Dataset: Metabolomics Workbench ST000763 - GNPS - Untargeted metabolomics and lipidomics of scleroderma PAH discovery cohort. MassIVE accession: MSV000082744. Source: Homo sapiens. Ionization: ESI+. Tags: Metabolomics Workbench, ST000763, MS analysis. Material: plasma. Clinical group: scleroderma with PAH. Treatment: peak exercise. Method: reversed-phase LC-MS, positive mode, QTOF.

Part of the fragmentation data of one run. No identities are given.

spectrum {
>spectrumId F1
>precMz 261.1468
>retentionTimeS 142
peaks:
98.9762  100;
140.0028  64;
158.9928  45;
99.9790  38;
141.0030  28;
220.0610  27;
159.0323  21;
160.0016  17;
160.0426  15;
220.1009  13;
200.0548  13;
54.9853  10;
200.0638  8;
123.1191  7
}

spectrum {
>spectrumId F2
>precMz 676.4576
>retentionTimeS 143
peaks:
676.4539  100;
616.1774  62;
184.0734  17;
640.4563  10;
286.3097  3;
557.1676  1;
613.4470  1;
616.3255  1;
618.4642  1;
618.4973  1;
638.4523  1;
674.3107  1;
616.4294  1;
557.1469  1
}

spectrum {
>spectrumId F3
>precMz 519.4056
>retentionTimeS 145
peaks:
519.4005  100;
239.1618  10;
303.2301  4;
460.2517  3;
502.4002  2;
501.3956  2;
484.3867  1;
459.2428  1;
407.1767  1;
483.3659  1;
129.1040  1;
413.2702  1;
195.0973  1;
399.1948  1
}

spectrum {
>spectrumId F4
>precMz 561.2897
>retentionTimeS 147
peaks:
561.2906  100;
441.1553  15;
543.4747  7;
543.4150  7;
59.0638  6;
282.2510  5;
293.2505  4;
525.4708  4;
543.3832  3;
171.1086  3;
543.4373  2;
525.4482  2;
501.1870  2;
281.1763  2
}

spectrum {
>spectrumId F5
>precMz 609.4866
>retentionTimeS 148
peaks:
327.2272  100;
574.4560  13;
592.4587  13;
551.4088  7;
489.3128  5;
556.4500  4;
574.4297  3;
573.4765  2;
549.3809  2;
592.3467  2;
279.2346  2;
511.3008  2;
546.4650  1;
538.4256  1
}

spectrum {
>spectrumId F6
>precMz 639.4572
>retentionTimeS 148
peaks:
583.2478  100;
639.4554  87;
527.1871  27;
582.2433  20;
622.3114  12;
526.1851  11;
471.1299  5;
337.0267  4;
395.0870  4;
338.0263  4;
339.0229  4;
359.2188  4;
394.0872  3;
393.0858  3
}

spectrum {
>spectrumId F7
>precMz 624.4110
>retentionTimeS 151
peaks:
624.4139  100;
59.0625  16;
589.4731  12;
561.4857  9;
607.4716  9;
607.4421  8;
589.4988  7;
184.0728  7;
571.4828  6;
564.3790  6;
309.2050  5;
279.2355  3;
547.3355  3;
233.1010  2
}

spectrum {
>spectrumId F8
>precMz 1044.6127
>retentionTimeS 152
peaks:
637.3058  100;
654.3318  46;
1044.6110  27;
581.2429  9;
408.3698  8;
391.2844  8;
391.3416  4;
195.1239  2;
525.1790  1;
149.0227  1
}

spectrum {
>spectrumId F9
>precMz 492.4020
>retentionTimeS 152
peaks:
102.1282  100;
492.4049  54;
475.3002  39;
363.1693  27;
419.2333  15;
307.1104  15;
251.0459  7;
475.3819  5;
457.3590  4;
433.2661  4;
383.0814  3;
60.0809  2;
475.3689  2;
411.0847  2
}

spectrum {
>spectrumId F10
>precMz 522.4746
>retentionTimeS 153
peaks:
522.4680  100;
88.1138  45;
505.4037  10;
392.3538  8;
505.4386  6;
487.4239  5;
504.3394  5;
184.0710  5;
468.3961  3;
132.1331  3;
504.4031  3;
433.3814  3;
149.1410  2;
469.3955  2
}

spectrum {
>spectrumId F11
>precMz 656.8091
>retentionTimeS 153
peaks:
639.3100  100;
637.3038  92;
656.8066  41;
583.2493  41;
640.3132  41;
581.2428  31;
654.3312  13;
582.2459  10;
584.2499  10;
638.3058  8;
527.1884  7;
525.1833  7;
526.1805  4;
393.0854  3
}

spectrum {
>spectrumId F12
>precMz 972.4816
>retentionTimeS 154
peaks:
637.3041  100;
654.3319  32;
972.4794  27;
581.2414  16;
638.3099  9;
525.1788  3;
655.3354  2
}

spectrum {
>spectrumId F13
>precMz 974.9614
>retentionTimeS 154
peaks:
637.3034  100;
659.2871  77;
974.9553  74;
654.3282  20;
638.3056  15;
581.2450  15;
639.3055  6;
660.2828  6;
966.4446  4;
655.3431  4;
640.3153  4;
582.2445  2;
656.3427  2;
525.1796  2
}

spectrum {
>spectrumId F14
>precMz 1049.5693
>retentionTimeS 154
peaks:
1049.5653  100;
413.3233  77;
659.2840  40;
413.2626  2;
737.4177  1;
736.4207  1
}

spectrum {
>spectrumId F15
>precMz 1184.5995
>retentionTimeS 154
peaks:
531.2740  100;
1184.5995  42;
548.3003  14;
637.3059  6;
397.2015  5;
411.1809  3;
119.0854  3;
654.3336  2;
307.1169  2;
263.1280  1
}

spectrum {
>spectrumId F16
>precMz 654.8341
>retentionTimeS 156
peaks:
638.3084  100;
637.3043  96;
581.2422  48;
582.2466  31;
525.1801  15;
526.1837  8;
337.0236  5;
393.0868  5;
654.8317  3;
469.1177  3;
394.0903  1;
639.3129  1;
470.1201  1
}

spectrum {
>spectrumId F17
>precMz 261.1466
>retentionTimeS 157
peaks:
98.9764  100;
141.0050  36;
159.0341  32;
160.0377  31;
200.0640  26;
139.9998  22;
201.0284  20;
201.0582  17;
99.9817  12;
158.9963  10;
121.1025  9;
99.0121  8;
159.9960  8;
54.9865  4
}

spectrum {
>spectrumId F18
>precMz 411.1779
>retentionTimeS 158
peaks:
411.1777  100;
133.0642  43;
310.2121  40;
394.2906  18;
394.3083  14;
329.1757  12;
309.1986  12;
309.2198  12;
394.2682  11;
394.3474  9;
88.1099  8;
135.0784  8;
215.1039  7;
243.0992  7
}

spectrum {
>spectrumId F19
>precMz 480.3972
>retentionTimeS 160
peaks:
480.4007  100;
88.1132  67;
89.1169  30;
445.3706  16;
417.3687  13;
427.3556  9;
463.3765  8;
463.1257  6;
102.1286  3;
445.3353  2;
239.1471  2;
420.1900  2;
379.1598  2;
90.0923  2
}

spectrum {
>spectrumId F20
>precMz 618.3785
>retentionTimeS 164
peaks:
618.3765  100;
88.1133  52;
531.2719  6;
119.0860  2;
88.0759  1;
397.1965  1;
338.2406  1;
616.3906  1;
340.2538  1;
263.1260  1;
339.2487  1;
337.2318  1
}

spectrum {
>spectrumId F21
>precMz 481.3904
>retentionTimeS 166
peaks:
88.1139  100;
446.3668  54;
428.3606  49;
413.2661  39;
89.1169  38;
418.3737  33;
446.3912  18;
421.2132  16;
464.3857  14;
394.2496  13;
161.1316  13;
159.1168  12;
305.1853  12;
299.2424  12
}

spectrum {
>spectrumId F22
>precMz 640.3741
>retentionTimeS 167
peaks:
640.3745  100;
102.1276  21;
250.1775  6;
623.3056  5;
605.5070  4;
623.5181  3;
413.2727  2;
279.2313  1;
605.2740  1;
539.2531  1;
595.4938  1;
577.4953  1;
591.4671  1;
584.2738  1
}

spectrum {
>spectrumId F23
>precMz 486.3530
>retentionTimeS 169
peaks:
88.1126  100;
469.4178  9;
235.2110  9;
413.2681  6;
100.1146  6;
119.0869  3;
451.3843  3;
399.2339  3;
149.0260  2
}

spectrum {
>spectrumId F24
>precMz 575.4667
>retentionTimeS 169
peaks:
575.4597  100;
557.4545  30;
433.1552  29;
539.4514  5;
335.1743  4;
433.3340  4;
447.3529  4;
377.0883  4;
321.0280  4;
447.3348  3;
389.3329  2;
461.3622  2;
291.2270  2;
417.3332  2
}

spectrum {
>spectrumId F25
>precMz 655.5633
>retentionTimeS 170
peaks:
638.3039  100;
655.5618  56;
582.2439  29;
526.1760  9;
59.0624  5;
581.2352  4;
637.2897  4;
525.1855  2;
581.2632  2;
393.0729  1;
470.1221  1;
595.4183  1;
553.2532  1;
413.2494  1
}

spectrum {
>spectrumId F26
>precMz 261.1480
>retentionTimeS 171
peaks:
98.9749  100;
159.0335  42;
141.0068  36;
140.0003  31;
99.9781  29;
159.1153  25;
201.0229  22;
160.0369  21;
158.9984  16;
159.9903  14;
160.0005  14;
201.0610  12;
220.0546  12;
244.1899  8
}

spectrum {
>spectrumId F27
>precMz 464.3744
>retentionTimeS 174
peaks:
464.3741  100;
74.0980  74;
88.1122  8;
429.3267  6;
429.3574  6;
341.0222  6;
343.0272  5;
446.3599  4;
411.3358  4;
447.3582  4;
411.3165  3;
417.3214  3;
149.0215  3;
155.1046  2
}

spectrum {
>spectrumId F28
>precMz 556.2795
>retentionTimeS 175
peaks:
539.2563  100;
556.2723  48;
373.1005  20;
159.0794  15;
357.0695  13;
371.2271  11;
483.1933  8;
371.1003  7;
175.0141  6;
355.0710  5;
372.1039  5;
223.0636  4;
231.0760  4;
133.0844  3
}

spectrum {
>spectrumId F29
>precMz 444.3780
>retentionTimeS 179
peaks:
444.3779  100;
59.0633  37;
427.3123  24;
409.3686  18;
381.3703  17;
427.3767  10;
315.1840  10;
363.3529  6;
408.3983  5;
408.3813  5;
88.1132  4;
277.2102  4;
391.3508  3;
427.2098  3
}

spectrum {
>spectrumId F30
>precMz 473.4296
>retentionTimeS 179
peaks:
413.2659  100;
473.4296  51;
88.1130  48;
414.2641  6;
59.0659  6;
301.1411  4;
171.1137  2;
420.3875  2;
414.2817  2;
413.2157  2;
410.3387  1;
59.0605  1
}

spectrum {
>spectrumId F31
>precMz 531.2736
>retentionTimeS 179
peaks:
531.2736  100;
119.0856  47;
397.1994  11;
133.0646  10;
263.1265  10;
411.1789  8;
307.1167  4;
235.1477  3;
243.1012  2;
135.0805  1;
261.1101  1;
237.1626  1;
279.1240  1;
277.1039  1
}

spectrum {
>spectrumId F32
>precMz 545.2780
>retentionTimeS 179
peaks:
435.1699  100;
545.2794  42;
229.0026  28;
183.0408  12;
379.1069  7;
165.0313  4;
144.9448  3;
379.1219  2;
273.1819  2;
295.2230  2;
361.0984  2;
119.0864  1;
510.4774  1;
131.0240  1
}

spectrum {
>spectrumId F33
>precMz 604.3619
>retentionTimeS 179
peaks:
604.3569  100;
587.3282  39;
324.2781  18;
323.2765  16;
531.2703  15;
74.0976  14;
544.3665  7;
88.1120  7;
531.2898  6;
214.1566  6;
413.2716  6;
545.2659  5;
586.4733  4;
397.2025  4
}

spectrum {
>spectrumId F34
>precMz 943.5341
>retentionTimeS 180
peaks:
553.2553  100;
943.5349  58;
413.2658  48;
419.1811  1
}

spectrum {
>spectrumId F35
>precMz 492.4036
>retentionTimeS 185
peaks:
102.1282  100;
492.4036  72;
475.2969  43;
363.1722  32;
419.2375  19;
307.1092  13;
251.0481  6;
100.1121  5;
101.1141  4;
411.0977  4;
149.0235  4;
391.2853  3;
60.0838  3;
475.1866  3
}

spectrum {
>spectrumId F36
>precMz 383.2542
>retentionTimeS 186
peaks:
323.2257  100;
383.2547  74;
341.2365  2;
324.2239  2;
322.2131  1
}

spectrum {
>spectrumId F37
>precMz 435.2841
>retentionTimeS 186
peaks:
435.2894  100;
417.3691  14;
400.3364  12;
352.1920  12;
418.3296  11;
127.0148  10;
165.0272  8;
305.2606  6;
323.2681  4;
373.2840  3;
362.1874  3;
323.2497  3;
183.0380  3;
418.2803  2
}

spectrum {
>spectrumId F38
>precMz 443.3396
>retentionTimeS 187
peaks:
323.2255  100;
383.2442  25;
309.2089  20;
443.3355  10;
341.2357  2;
324.2269  1
}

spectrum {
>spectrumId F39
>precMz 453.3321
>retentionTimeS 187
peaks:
327.2893  100;
435.2880  86;
368.2847  17;
435.3742  10;
418.3723  8;
417.3734  5;
107.9664  4;
436.3773  4;
435.4016  4;
165.0310  4;
239.1400  4;
436.3259  3;
352.3158  3;
85.1010  3
}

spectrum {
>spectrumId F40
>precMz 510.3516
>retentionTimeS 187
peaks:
510.3582  100;
184.0734  17;
367.2881  12;
493.4102  11;
492.3375  11;
343.2301  9;
104.1059  5;
360.1966  5;
450.2355  3;
369.3540  3;
493.2440  2;
475.4186  2;
450.3298  2;
447.3651  1
}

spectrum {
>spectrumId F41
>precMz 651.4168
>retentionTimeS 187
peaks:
367.2820  100;
651.4179  100;
399.2914  18;
633.5228  10;
261.1223  9;
591.5201  8;
591.4431  6;
307.2552  6;
59.0616  6;
371.1957  5;
307.2341  5;
591.3676  4;
413.2685  4;
368.2928  2
}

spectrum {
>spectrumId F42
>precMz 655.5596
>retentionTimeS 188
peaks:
638.3115  100;
655.5641  37;
582.2468  25;
581.2421  7;
526.1915  7;
619.4174  6;
59.0638  6;
311.1373  4;
595.4177  3;
525.1816  2;
595.3729  2;
393.0876  2;
219.1703  2;
337.0376  2
}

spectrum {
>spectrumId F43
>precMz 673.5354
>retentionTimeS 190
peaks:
329.2422  100;
673.5351  64;
367.2834  19;
389.2619  7;
613.5034  3;
315.2246  1;
613.4802  1
}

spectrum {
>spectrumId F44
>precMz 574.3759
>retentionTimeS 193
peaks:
574.3838  100;
515.3112  28;
557.4566  24;
539.4459  4;
277.2152  3;
556.4419  3;
104.1076  2;
279.2336  2;
521.4385  2;
369.3346  1;
88.1133  1;
146.9822  1;
475.3813  1;
557.2776  1
}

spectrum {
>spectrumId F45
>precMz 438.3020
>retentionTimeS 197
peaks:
421.2719  100;
169.0257  76;
438.2980  32;
112.9999  13;
239.1486  12;
397.2915  8;
421.3565  7;
393.2894  4;
403.3548  2;
88.1134  2;
133.0852  2;
89.0604  1;
149.0242  1
}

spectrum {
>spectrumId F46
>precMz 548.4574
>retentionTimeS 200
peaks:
531.2745  100;
548.4645  75;
531.4394  49;
279.2326  26;
119.0859  25;
251.2010  21;
397.2011  12;
263.1266  8;
513.4208  5;
133.0654  5;
411.1811  4;
495.4189  4;
307.1176  4;
489.2488  3
}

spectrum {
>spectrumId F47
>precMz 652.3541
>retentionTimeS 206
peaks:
652.3514  100;
88.1135  16;
261.1134  2;
262.1123  2;
250.1707  1;
592.4293  1;
589.3852  1;
617.5218  1;
635.3547  1;
635.4489  1;
590.2440  1;
561.4632  1;
413.2705  1;
592.3781  1
}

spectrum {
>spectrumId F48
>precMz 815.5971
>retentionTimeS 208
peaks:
413.2664  100;
425.3284  28;
771.4266  5;
184.0774  4;
425.2014  3;
753.3446  2;
730.3416  2;
723.5413  2;
301.1381  2;
569.7465  2;
413.3105  2;
755.3623  1;
424.3539  1;
711.3852  1
}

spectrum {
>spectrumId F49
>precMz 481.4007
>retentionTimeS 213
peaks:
481.3978  100;
88.1123  37;
413.2590  20;
89.1168  20;
464.3788  5;
446.3742  5;
239.1451  4;
418.3748  4;
464.3944  4;
464.4171  3;
90.1184  3;
256.9860  2;
445.3916  2;
423.2476  2
}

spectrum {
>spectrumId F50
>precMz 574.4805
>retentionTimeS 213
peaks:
557.4564  100;
574.4744  99;
473.3614  15;
539.4398  14;
277.2155  13;
279.2294  13;
521.4380  7;
455.3537  5;
373.3073  3;
475.3783  3;
556.4424  2;
487.3741  2;
451.3562  2;
265.2209  2
}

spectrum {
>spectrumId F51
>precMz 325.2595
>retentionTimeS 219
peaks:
88.1137  100;
208.1704  42;
325.2621  33;
308.2532  25;
238.1533  24;
224.1112  19;
223.1056  12;
180.1788  12;
243.2600  11;
283.1833  11;
266.1580  9;
283.1706  9;
237.1614  9;
226.1782  9
}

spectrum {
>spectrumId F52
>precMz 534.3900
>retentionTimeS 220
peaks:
534.3914  100;
88.1133  36;
439.1238  10;
397.0410  5;
517.3529  5;
143.1208  3;
413.2870  3;
474.2975  3;
427.0838  3;
411.0908  3;
517.2277  2;
516.4439  2;
419.1656  2;
499.3975  2
}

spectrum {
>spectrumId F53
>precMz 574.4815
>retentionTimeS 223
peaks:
574.4767  100;
557.4560  90;
277.2173  15;
539.4413  14;
279.2332  13;
521.4354  8;
373.3106  4;
487.3734  3;
473.3659  3;
88.1135  3;
161.1332  2;
301.2131  2;
413.2583  2;
451.3518  2
}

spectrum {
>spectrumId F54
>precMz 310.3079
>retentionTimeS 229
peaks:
310.3100  100;
293.1750  25;
88.1133  3;
101.0596  3;
265.1810  2;
237.1121  2;
225.1966  2;
293.2372  2;
166.1230  2;
72.0811  2;
209.0898  1;
250.1755  1;
209.1190  1;
275.1956  1
}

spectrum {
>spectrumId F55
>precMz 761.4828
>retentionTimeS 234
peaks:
761.4846  100;
219.1747  61;
701.4022  17;
744.4512  6;
717.3497  4;
184.0715  4;
179.1068  3;
743.5500  3;
688.3947  3;
614.1748  3;
632.3220  3;
619.4001  2;
413.2497  2;
744.5401  2
}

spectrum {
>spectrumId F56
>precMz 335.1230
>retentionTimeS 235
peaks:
335.1258  100;
149.0228  16;
252.1636  5;
84.0828  1;
293.1659  1;
272.9565  1;
248.1468  1;
192.0739  1;
214.9551  1;
164.9219  1;
151.0151  1
}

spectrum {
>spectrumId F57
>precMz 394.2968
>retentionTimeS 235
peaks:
394.3001  100;
151.0285  30;
150.0268  24;
149.0227  23;
152.0316  12;
377.3276  12;
195.1227  11;
168.0353  6;
169.0373  6;
282.1671  4;
71.0873  3;
280.1598  3;
281.1638  3;
133.0858  2
}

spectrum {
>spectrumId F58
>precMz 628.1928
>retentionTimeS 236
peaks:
371.1020  100;
628.1921  81;
355.0695  77;
445.1188  25;
223.0633  22;
429.0895  18;
266.9994  17;
281.0507  16;
341.0159  15;
611.2872  12;
593.1554  10;
611.1626  9;
297.0818  8;
207.0332  7
}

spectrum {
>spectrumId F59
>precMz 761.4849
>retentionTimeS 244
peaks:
761.4834  100;
219.1744  85;
744.4548  11;
179.1065  4;
688.3953  4;
632.3317  2;
203.1432  1
}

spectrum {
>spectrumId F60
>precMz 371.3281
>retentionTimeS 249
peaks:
129.0546  100;
259.1902  33;
111.0442  32;
147.0654  28;
241.1804  25;
101.0600  19;
59.0633  8;
71.0869  7;
57.0728  5;
83.0502  4;
354.3467  4;
88.1128  3;
55.0574  3;
113.1330  1
}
